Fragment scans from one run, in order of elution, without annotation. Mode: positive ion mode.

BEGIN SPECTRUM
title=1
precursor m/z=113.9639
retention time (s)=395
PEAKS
	[90.947,524]
	[93.950,366]
	[100.946,317]
	[108.938,171]
	[113.964,999]
END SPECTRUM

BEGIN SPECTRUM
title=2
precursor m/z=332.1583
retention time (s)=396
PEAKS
	[135.006,56]
	[141.001,39]
	[142.033,44]
	[149.060,999]
	[175.039,197]
	[191.037,44]
	[202.894,44]
	[229.086,104]
	[247.093,195]
	[247.173,67]
	[248.110,53]
	[262.928,49]
	[263.086,51]
	[291.061,46]
	[293.018,72]
	[297.159,44]
	[307.159,39]
	[311.001,81]
	[311.943,44]
	[312.159,53]
	[312.294,74]
	[313.202,46]
END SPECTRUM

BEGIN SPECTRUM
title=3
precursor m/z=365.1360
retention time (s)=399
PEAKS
	[98.982,78]
	[131.003,75]
	[141.090,75]
	[147.062,63]
	[147.080,66]
	[171.028,47]
	[201.066,103]
	[245.094,44]
	[245.124,53]
	[248.988,53]
	[252.920,66]
	[268.908,94]
	[277.161,85]
	[307.161,60]
	[320.969,66]
	[330.972,75]
	[335.133,100]
	[343.665,50]
	[353.156,72]
	[363.254,50]
	[363.296,60]
	[365.136,999]
END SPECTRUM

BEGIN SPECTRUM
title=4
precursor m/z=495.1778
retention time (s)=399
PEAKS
	[125.003,295]
	[184.072,276]
	[245.078,157]
	[247.124,114]
	[248.127,195]
	[251.069,918]
	[265.096,171]
	[266.081,171]
	[267.098,999]
	[268.119,181]
	[269.075,166]
	[279.023,152]
	[285.108,185]
	[350.871,119]
	[381.053,124]
	[387.137,257]
	[388.066,124]
	[431.011,124]
	[465.176,119]
	[474.578,133]
	[479.949,143]
	[493.158,842]
END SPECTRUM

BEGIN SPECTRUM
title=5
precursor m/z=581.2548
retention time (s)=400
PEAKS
	[187.094,30]
	[187.148,15]
	[191.064,14]
	[209.077,23]
	[227.125,18]
	[245.148,16]
	[327.090,12]
	[334.229,12]
	[336.868,16]
	[337.105,312]
	[338.106,53]
	[339.113,17]
	[354.071,13]
	[355.135,64]
	[395.170,53]
	[514.814,15]
	[557.218,15]
	[558.420,13]
	[561.290,16]
	[578.309,14]
	[579.248,24]
	[581.257,999]
END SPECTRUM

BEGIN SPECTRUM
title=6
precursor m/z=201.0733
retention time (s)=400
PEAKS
	[88.072,180]
	[114.972,200]
	[119.081,180]
	[130.113,200]
	[139.113,260]
	[140.960,330]
	[158.071,270]
	[158.960,260]
	[170.030,350]
	[171.047,170]
	[177.973,220]
	[178.995,200]
	[182.959,210]
	[183.042,350]
	[187.064,200]
	[189.053,150]
	[189.991,320]
	[191.983,400]
	[198.066,140]
	[198.987,150]
	[201.073,999]
END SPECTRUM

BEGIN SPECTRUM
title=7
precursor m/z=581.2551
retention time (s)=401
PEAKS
	[114.109,16]
	[123.085,18]
	[127.077,12]
	[167.026,13]
	[173.019,15]
	[187.100,13]
	[211.086,16]
	[275.128,13]
	[337.075,34]
	[337.105,113]
	[338.106,28]
	[355.134,35]
	[356.138,21]
	[357.144,16]
	[373.184,13]
	[395.174,30]
	[435.205,20]
	[522.643,16]
	[560.467,18]
	[561.536,12]
	[579.272,36]
	[581.258,999]
END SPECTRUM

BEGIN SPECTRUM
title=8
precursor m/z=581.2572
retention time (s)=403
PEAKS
	[128.952,54]
	[210.071,45]
	[211.045,68]
	[243.030,43]
	[288.925,54]
	[309.070,56]
	[311.153,43]
	[325.141,56]
	[337.102,78]
	[405.799,68]
	[410.841,47]
	[454.819,43]
	[476.975,54]
	[509.070,43]
	[543.664,70]
	[550.308,43]
	[557.444,62]
	[567.648,54]
	[575.763,54]
	[576.921,52]
	[579.248,185]
	[581.258,999]
END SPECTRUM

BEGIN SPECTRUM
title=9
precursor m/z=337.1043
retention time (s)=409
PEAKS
	[121.033,31]
	[170.956,30]
	[191.007,22]
	[203.178,17]
	[217.088,22]
	[219.061,21]
	[226.944,17]
	[229.085,13]
	[242.071,26]
	[254.062,20]
	[258.278,15]
	[263.054,18]
	[278.890,16]
	[285.885,25]
	[299.169,21]
	[303.150,16]
	[320.999,19]
	[334.948,17]
	[335.047,26]
	[335.125,58]
	[335.331,34]
	[337.102,999]
END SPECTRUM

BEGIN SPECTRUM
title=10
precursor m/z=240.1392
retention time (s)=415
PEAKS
	[80.949,51]
	[109.071,70]
	[121.063,62]
	[132.078,57]
	[134.062,54]
	[163.075,73]
	[165.068,144]
	[184.116,65]
	[187.074,60]
	[189.056,54]
	[195.080,57]
	[196.107,68]
	[199.072,70]
	[205.197,100]
	[208.110,60]
	[211.095,62]
	[220.103,73]
	[221.035,68]
	[222.110,73]
	[226.124,60]
	[238.120,68]
	[240.140,999]
END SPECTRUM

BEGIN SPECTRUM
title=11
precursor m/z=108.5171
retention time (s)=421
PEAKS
	[86.003,168]
	[87.005,999]
	[90.945,141]
	[96.009,784]
	[105.020,322]
END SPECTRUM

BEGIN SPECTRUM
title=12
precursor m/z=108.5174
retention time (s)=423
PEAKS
	[87.004,999]
	[96.007,252]
	[98.012,318]
	[99.949,252]
END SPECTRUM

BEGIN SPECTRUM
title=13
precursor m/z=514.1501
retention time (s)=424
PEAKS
	[160.915,59]
	[175.059,90]
	[189.054,84]
	[191.036,67]
	[195.103,55]
	[226.064,61]
	[243.100,67]
	[244.048,154]
	[244.066,185]
	[255.102,57]
	[272.055,429]
	[272.987,80]
	[273.062,383]
	[274.070,137]
	[284.169,59]
	[349.070,59]
	[350.418,59]
	[367.010,59]
	[386.887,59]
	[471.178,95]
	[472.200,67]
	[514.151,999]
END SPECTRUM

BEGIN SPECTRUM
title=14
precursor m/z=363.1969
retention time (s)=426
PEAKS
	[75.100,126]
	[90.975,114]
	[127.014,143]
	[127.041,82]
	[142.990,159]
	[143.013,918]
	[144.012,82]
	[144.997,86]
	[162.141,167]
	[163.077,143]
	[163.149,139]
	[175.144,114]
	[203.177,228]
	[206.867,86]
	[236.912,106]
	[243.139,118]
	[243.173,999]
	[261.180,98]
	[290.120,90]
	[318.145,98]
	[343.150,118]
	[363.195,449]
END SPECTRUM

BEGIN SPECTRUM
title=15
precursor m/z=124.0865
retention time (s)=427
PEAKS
	[113.963,74]
	[124.088,999]
END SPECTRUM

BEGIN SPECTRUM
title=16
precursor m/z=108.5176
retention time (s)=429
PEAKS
	[86.007,603]
	[87.003,763]
	[96.010,999]
	[99.097,141]
	[105.013,339]
END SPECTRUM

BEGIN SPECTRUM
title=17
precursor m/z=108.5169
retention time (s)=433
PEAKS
	[87.004,999]
	[95.029,311]
	[96.009,235]
	[98.011,201]
END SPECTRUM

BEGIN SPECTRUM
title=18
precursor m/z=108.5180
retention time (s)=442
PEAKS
	[78.001,137]
	[81.034,162]
	[87.003,999]
	[87.074,213]
	[95.014,171]
	[96.003,213]
	[96.052,179]
	[99.064,162]
	[105.014,452]
	[107.016,171]
END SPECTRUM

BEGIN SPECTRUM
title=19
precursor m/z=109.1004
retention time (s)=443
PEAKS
	[82.999,161]
	[87.005,390]
	[90.005,156]
	[96.011,286]
	[99.011,161]
	[109.101,999]
END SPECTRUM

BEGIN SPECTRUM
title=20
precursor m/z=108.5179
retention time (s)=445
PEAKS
	[86.504,49]
	[87.004,177]
	[95.992,53]
	[96.011,197]
	[97.514,139]
	[98.512,999]
END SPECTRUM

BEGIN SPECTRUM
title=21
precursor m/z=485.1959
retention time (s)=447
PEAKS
	[90.979,156]
	[128.062,94]
	[131.052,110]
	[155.056,99]
	[175.037,83]
	[189.053,999]
	[190.055,161]
	[203.070,376]
	[217.077,81]
	[256.108,91]
	[269.115,118]
	[281.121,86]
	[283.130,430]
	[313.288,107]
	[364.083,83]
	[377.051,105]
	[377.100,196]
	[378.108,156]
	[418.278,86]
	[422.875,91]
	[437.181,107]
	[462.023,86]
END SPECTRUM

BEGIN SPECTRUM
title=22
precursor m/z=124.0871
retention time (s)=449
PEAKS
	[90.949,104]
	[124.088,999]
END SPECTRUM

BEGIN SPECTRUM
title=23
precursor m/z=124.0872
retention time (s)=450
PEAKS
	[84.960,134]
	[124.088,999]
END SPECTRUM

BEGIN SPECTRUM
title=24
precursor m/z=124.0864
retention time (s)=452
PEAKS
	[88.027,55]
	[109.031,124]
	[113.960,75]
	[115.960,108]
	[118.008,104]
	[124.085,999]
END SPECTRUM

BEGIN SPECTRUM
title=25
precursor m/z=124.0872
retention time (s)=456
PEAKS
	[84.955,153]
	[124.085,999]
END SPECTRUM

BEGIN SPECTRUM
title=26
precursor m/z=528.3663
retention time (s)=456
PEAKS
	[149.132,65]
	[181.088,161]
	[196.109,70]
	[218.919,70]
	[224.117,112]
	[227.143,70]
	[236.135,68]
	[242.117,182]
	[243.122,161]
	[270.975,59]
	[284.172,70]
	[287.168,112]
	[329.249,87]
	[337.117,63]
	[365.137,82]
	[418.867,68]
	[438.198,84]
	[452.198,63]
	[480.894,68]
	[499.003,61]
	[526.257,143]
	[528.369,999]
END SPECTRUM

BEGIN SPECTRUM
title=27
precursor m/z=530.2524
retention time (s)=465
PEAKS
	[131.047,123]
	[159.021,43]
	[159.039,45]
	[161.047,60]
	[187.040,50]
	[189.053,728]
	[203.067,153]
	[215.067,66]
	[217.084,54]
	[229.083,64]
	[255.102,130]
	[269.119,54]
	[283.131,364]
	[309.146,90]
	[363.093,58]
	[363.117,45]
	[377.106,152]
	[485.197,999]
	[486.193,229]
	[487.128,62]
	[487.201,44]
	[530.258,107]
END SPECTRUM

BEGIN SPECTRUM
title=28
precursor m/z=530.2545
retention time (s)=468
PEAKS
	[131.049,44]
	[187.039,40]
	[189.054,999]
	[190.056,136]
	[199.038,59]
	[203.070,250]
	[215.072,41]
	[229.090,32]
	[231.097,36]
	[255.106,39]
	[269.123,40]
	[283.132,261]
	[283.916,30]
	[284.133,55]
	[306.046,31]
	[363.088,95]
	[377.102,55]
	[485.103,30]
	[485.197,799]
	[486.199,249]
	[508.669,30]
	[530.254,109]
END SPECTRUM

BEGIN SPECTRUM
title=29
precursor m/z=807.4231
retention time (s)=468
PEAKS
	[133.092,46]
	[176.046,42]
	[187.077,42]
	[189.055,664]
	[190.059,73]
	[191.057,68]
	[203.072,357]
	[204.069,50]
	[229.087,147]
	[255.096,96]
	[269.121,87]
	[283.133,176]
	[284.135,113]
	[309.142,67]
	[345.223,45]
	[350.724,47]
	[363.084,91]
	[485.197,999]
	[486.199,281]
	[487.210,52]
	[507.170,174]
	[508.169,81]
END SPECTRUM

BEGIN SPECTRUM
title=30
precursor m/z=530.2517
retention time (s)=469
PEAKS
	[131.050,150]
	[177.050,68]
	[185.073,40]
	[189.053,997]
	[190.002,61]
	[190.057,97]
	[199.043,56]
	[203.066,377]
	[255.102,220]
	[269.113,60]
	[283.134,251]
	[309.158,99]
	[363.084,65]
	[377.103,93]
	[391.109,56]
	[439.228,48]
	[446.272,43]
	[485.196,999]
	[486.200,247]
	[487.188,44]
	[528.221,105]
	[530.256,182]
END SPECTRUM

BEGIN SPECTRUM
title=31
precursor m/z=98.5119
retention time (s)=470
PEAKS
	[86.010,842]
	[87.010,736]
	[95.004,491]
	[96.009,999]
END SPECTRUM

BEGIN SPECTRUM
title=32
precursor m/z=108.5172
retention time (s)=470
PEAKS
	[87.004,592]
	[96.009,740]
	[98.015,777]
	[99.016,999]
END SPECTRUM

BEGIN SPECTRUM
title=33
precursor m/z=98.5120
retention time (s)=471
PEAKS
	[86.010,392]
	[89.044,785]
	[95.002,999]
	[96.011,964]
END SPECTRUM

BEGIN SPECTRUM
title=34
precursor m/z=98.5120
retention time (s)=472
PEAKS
	[87.006,685]
	[96.011,999]
END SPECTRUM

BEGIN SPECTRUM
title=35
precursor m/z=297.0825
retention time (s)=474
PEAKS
	[85.063,329]
	[153.068,342]
	[195.126,274]
	[197.945,506]
	[205.012,575]
	[214.920,260]
	[217.161,479]
	[220.999,410]
	[223.071,438]
	[225.047,698]
	[229.089,287]
	[236.937,274]
	[237.109,287]
	[238.966,370]
	[241.074,246]
	[250.941,274]
	[265.023,780]
	[266.034,520]
	[267.068,397]
	[279.184,260]
	[281.053,657]
	[283.024,999]
END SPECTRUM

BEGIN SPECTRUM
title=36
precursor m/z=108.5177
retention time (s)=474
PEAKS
	[77.024,516]
	[87.004,999]
	[90.905,274]
	[91.900,532]
	[96.007,564]
	[98.018,467]
	[99.015,548]
	[104.011,242]
END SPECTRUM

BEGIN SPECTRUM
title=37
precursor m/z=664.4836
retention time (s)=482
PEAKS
	[81.031,58]
	[81.070,29]
	[95.085,30]
	[121.099,20]
	[125.057,96]
	[147.116,57]
	[161.131,21]
	[163.148,237]
	[164.152,23]
	[177.044,33]
	[203.179,166]
	[217.076,28]
	[221.189,65]
	[235.086,24]
	[243.172,181]
	[244.173,25]
	[345.241,999]
	[346.244,149]
	[361.206,21]
	[379.215,100]
	[397.229,25]
	[481.279,23]
END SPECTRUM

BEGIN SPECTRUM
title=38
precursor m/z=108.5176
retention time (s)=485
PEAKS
	[86.007,294]
	[87.006,999]
	[96.011,561]
	[97.014,163]
	[97.992,196]
END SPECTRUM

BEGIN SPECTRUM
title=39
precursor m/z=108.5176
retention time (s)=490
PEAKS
	[86.008,523]
	[87.007,999]
	[96.010,555]
END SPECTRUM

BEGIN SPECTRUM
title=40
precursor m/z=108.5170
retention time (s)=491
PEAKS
	[86.004,320]
	[87.004,999]
	[96.011,300]
	[98.015,260]
END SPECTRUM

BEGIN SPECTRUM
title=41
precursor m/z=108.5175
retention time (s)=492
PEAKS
	[87.003,719]
	[88.003,311]
	[93.129,269]
	[95.012,118]
	[96.009,999]
	[98.016,752]
	[99.015,204]
	[106.019,333]
END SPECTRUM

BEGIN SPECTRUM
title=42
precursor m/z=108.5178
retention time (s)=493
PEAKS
	[87.005,999]
	[88.949,110]
	[89.083,120]
	[95.008,260]
	[96.008,220]
END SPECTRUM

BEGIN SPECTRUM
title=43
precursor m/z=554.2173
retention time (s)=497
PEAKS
	[255.050,19]
	[265.164,18]
	[268.061,33]
	[280.059,70]
	[284.057,37]
	[296.099,19]
	[308.054,56]
	[309.883,18]
	[310.069,49]
	[310.110,115]
	[311.111,30]
	[325.091,33]
	[338.102,232]
	[339.105,27]
	[340.107,25]
	[358.303,17]
	[468.144,21]
	[495.780,19]
	[528.232,19]
	[536.211,101]
	[538.008,47]
	[554.218,999]
END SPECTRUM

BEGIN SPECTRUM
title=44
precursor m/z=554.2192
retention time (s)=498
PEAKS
	[243.124,23]
	[254.088,22]
	[280.056,36]
	[281.064,24]
	[283.049,30]
	[284.062,33]
	[310.105,182]
	[311.116,41]
	[315.134,19]
	[324.094,24]
	[338.101,105]
	[339.095,36]
	[340.108,23]
	[439.474,24]
	[491.147,19]
	[519.529,23]
	[528.001,23]
	[535.238,26]
	[536.212,33]
	[537.204,47]
	[552.204,53]
	[554.217,999]
END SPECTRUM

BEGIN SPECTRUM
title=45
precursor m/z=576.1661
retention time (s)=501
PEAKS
	[132.094,65]
	[147.115,63]
	[279.248,65]
	[306.080,63]
	[345.233,172]
	[349.149,116]
	[367.162,74]
	[454.806,60]
	[489.095,83]
	[490.131,60]
	[506.127,76]
	[514.140,72]
	[515.111,76]
	[520.596,67]
	[530.117,128]
	[531.120,65]
	[534.097,65]
	[547.138,85]
	[548.180,293]
	[550.176,65]
	[558.156,74]
	[576.168,999]
END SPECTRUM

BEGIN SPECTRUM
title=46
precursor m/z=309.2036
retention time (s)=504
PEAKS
	[90.976,75]
	[93.069,99]
	[108.068,71]
	[120.982,115]
	[194.170,91]
	[194.938,111]
	[196.029,79]
	[201.114,115]
	[217.083,79]
	[243.919,79]
	[254.024,51]
	[262.934,59]
	[263.103,126]
	[267.970,67]
	[270.078,91]
	[275.878,59]
	[277.087,71]
	[277.263,51]
	[304.936,79]
	[307.206,79]
	[307.308,67]
	[309.204,999]
END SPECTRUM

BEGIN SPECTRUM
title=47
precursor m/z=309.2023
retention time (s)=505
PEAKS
	[109.101,58]
	[111.115,51]
	[168.869,63]
	[187.013,72]
	[188.046,82]
	[198.217,44]
	[199.083,116]
	[202.038,54]
	[204.889,93]
	[206.202,58]
	[230.903,49]
	[247.048,47]
	[258.897,84]
	[264.006,44]
	[267.932,58]
	[269.293,54]
	[280.839,65]
	[282.942,51]
	[285.013,56]
	[285.894,49]
	[307.194,44]
	[309.203,999]
END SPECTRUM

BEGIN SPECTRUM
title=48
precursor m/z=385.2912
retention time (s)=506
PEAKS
	[175.119,22]
	[209.009,24]
	[211.764,29]
	[225.042,44]
	[226.040,22]
	[233.094,39]
	[247.043,26]
	[261.196,41]
	[266.940,31]
	[278.816,46]
	[283.102,30]
	[322.062,29]
	[324.906,26]
	[333.725,29]
	[345.159,21]
	[345.252,31]
	[358.200,27]
	[360.923,29]
	[361.903,25]
	[363.060,26]
	[381.088,19]
	[385.292,999]
END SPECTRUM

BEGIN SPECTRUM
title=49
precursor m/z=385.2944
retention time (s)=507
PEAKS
	[79.053,88]
	[134.061,105]
	[136.174,130]
	[142.933,84]
	[159.012,105]
	[161.133,113]
	[219.063,84]
	[230.926,63]
	[238.952,109]
	[241.094,113]
	[274.887,88]
	[285.053,97]
	[286.905,160]
	[310.080,76]
	[320.369,76]
	[320.990,84]
	[341.028,80]
	[357.348,84]
	[360.259,122]
	[360.988,67]
	[383.118,67]
	[385.293,999]
END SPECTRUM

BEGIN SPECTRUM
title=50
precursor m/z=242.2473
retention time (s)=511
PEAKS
	[85.104,83]
	[88.079,87]
	[95.088,47]
	[107.969,57]
	[122.003,38]
	[131.053,83]
	[143.999,36]
	[177.048,55]
	[189.058,94]
	[196.970,55]
	[200.985,30]
	[208.996,45]
	[240.158,57]
	[242.247,999]
END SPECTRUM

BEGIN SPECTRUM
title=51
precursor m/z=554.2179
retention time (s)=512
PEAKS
	[242.045,20]
	[250.158,8]
	[252.062,10]
	[267.052,15]
	[280.059,17]
	[281.068,16]
	[284.053,9]
	[286.068,9]
	[292.100,14]
	[295.087,12]
	[306.069,9]
	[308.052,21]
	[310.108,193]
	[311.114,35]
	[313.151,8]
	[324.087,11]
	[338.103,253]
	[339.103,39]
	[494.158,10]
	[536.218,14]
	[536.996,10]
	[554.218,999]
END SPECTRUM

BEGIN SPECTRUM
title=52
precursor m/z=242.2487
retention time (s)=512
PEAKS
	[97.063,54]
	[114.024,54]
	[115.047,43]
	[121.100,43]
	[130.163,26]
	[132.053,28]
	[157.100,23]
	[159.049,41]
	[164.067,46]
	[175.975,57]
	[178.972,30]
	[185.044,44]
	[187.029,36]
	[189.052,77]
	[197.006,59]
	[199.034,72]
	[201.085,46]
	[202.116,41]
	[213.058,46]
	[220.962,38]
	[242.248,999]
END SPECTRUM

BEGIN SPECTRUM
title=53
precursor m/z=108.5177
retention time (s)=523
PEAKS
	[87.006,999]
	[96.007,257]
	[97.017,143]
	[105.015,195]
END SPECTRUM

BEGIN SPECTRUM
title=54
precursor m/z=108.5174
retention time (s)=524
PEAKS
	[81.997,173]
	[86.007,119]
	[87.005,999]
	[96.009,365]
	[97.008,146]
	[98.015,429]
	[105.013,164]
END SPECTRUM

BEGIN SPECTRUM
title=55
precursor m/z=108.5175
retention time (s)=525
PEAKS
	[87.002,999]
	[94.984,507]
	[98.012,362]
END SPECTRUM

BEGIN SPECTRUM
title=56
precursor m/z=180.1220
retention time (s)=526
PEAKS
	[111.080,213]
	[132.965,255]
	[139.096,223]
	[140.083,234]
	[141.105,213]
	[144.099,414]
	[155.908,117]
	[156.046,202]
	[158.972,266]
	[160.112,330]
	[166.053,191]
	[169.115,999]
	[174.043,223]
	[178.103,361]
END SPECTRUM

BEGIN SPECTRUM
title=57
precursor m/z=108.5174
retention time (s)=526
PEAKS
	[77.985,267]
	[86.010,277]
	[87.003,791]
	[95.012,237]
	[96.008,999]
	[98.018,366]
	[105.015,277]
END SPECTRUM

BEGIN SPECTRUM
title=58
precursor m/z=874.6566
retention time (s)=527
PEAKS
	[109.103,28]
	[159.079,26]
	[189.013,24]
	[227.178,23]
	[283.885,23]
	[300.925,31]
	[302.247,196]
	[304.252,43]
	[339.195,38]
	[364.211,24]
	[434.818,32]
	[456.662,23]
	[493.328,78]
	[494.334,42]
	[495.347,23]
	[595.259,35]
	[595.400,999]
	[596.397,410]
	[596.539,25]
	[597.390,112]
	[613.423,34]
	[807.309,28]
END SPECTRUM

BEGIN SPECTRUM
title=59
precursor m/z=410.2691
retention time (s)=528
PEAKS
	[86.025,21]
	[99.091,21]
	[104.034,23]
	[107.041,20]
	[120.843,20]
	[121.003,23]
	[121.029,762]
	[122.032,54]
	[162.054,28]
	[180.065,331]
	[181.069,100]
	[216.099,20]
	[248.128,42]
	[254.101,27]
	[305.096,34]
	[318.223,18]
	[319.041,24]
	[336.227,27]
	[342.206,70]
	[358.181,21]
	[391.907,19]
	[410.270,999]
END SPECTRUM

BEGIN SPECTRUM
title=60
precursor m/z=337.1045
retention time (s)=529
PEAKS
	[117.073,37]
	[123.118,42]
	[159.111,54]
	[171.047,54]
	[174.989,44]
	[178.020,42]
	[193.056,39]
	[197.129,35]
	[207.100,47]
	[208.213,64]
	[215.026,56]
	[219.209,40]
	[237.197,57]
	[238.870,44]
	[239.815,37]
	[245.219,35]
	[263.230,44]
	[280.265,45]
	[290.832,49]
	[306.183,39]
	[324.178,66]
	[337.104,999]
END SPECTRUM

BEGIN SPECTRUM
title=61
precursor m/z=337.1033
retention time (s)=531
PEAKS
	[115.967,78]
	[134.983,69]
	[137.972,69]
	[163.149,72]
	[181.018,66]
	[193.085,59]
	[194.106,72]
	[209.002,78]
	[214.917,50]
	[224.944,81]
	[234.144,62]
	[240.055,91]
	[264.156,66]
	[266.134,69]
	[272.188,97]
	[275.173,69]
	[280.262,75]
	[292.890,56]
	[307.167,59]
	[313.146,66]
	[335.254,75]
	[337.104,999]
END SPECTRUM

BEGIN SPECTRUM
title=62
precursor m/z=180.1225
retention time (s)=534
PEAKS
	[95.062,283]
	[122.106,343]
	[129.979,239]
	[143.956,358]
	[169.117,999]
	[170.043,492]
	[174.031,388]
END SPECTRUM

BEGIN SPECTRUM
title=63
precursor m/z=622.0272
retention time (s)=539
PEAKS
	[126.029,56]
	[186.960,32]
	[223.946,46]
	[244.930,65]
	[245.940,43]
	[289.942,32]
	[291.943,39]
	[329.959,33]
	[331.949,53]
	[365.989,32]
	[414.944,34]
	[415.977,36]
	[455.989,72]
	[540.004,77]
	[540.989,44]
	[558.023,86]
	[618.868,40]
	[619.206,62]
	[619.303,898]
	[620.211,51]
	[620.304,550]
	[622.031,999]
END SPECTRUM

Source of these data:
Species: Citrus sinensis
Mass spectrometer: maXis 4G
Preparation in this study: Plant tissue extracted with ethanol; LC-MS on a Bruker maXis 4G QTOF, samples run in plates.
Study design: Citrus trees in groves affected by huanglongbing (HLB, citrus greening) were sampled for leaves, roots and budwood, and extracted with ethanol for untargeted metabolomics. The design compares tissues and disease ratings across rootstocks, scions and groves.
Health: Non-Survivor
Strain: Ruby Red
Material: Roots
Hlb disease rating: 1
Genotype: rootstock: 897 (Cleo x Flying Dragon Trifoliate)
Data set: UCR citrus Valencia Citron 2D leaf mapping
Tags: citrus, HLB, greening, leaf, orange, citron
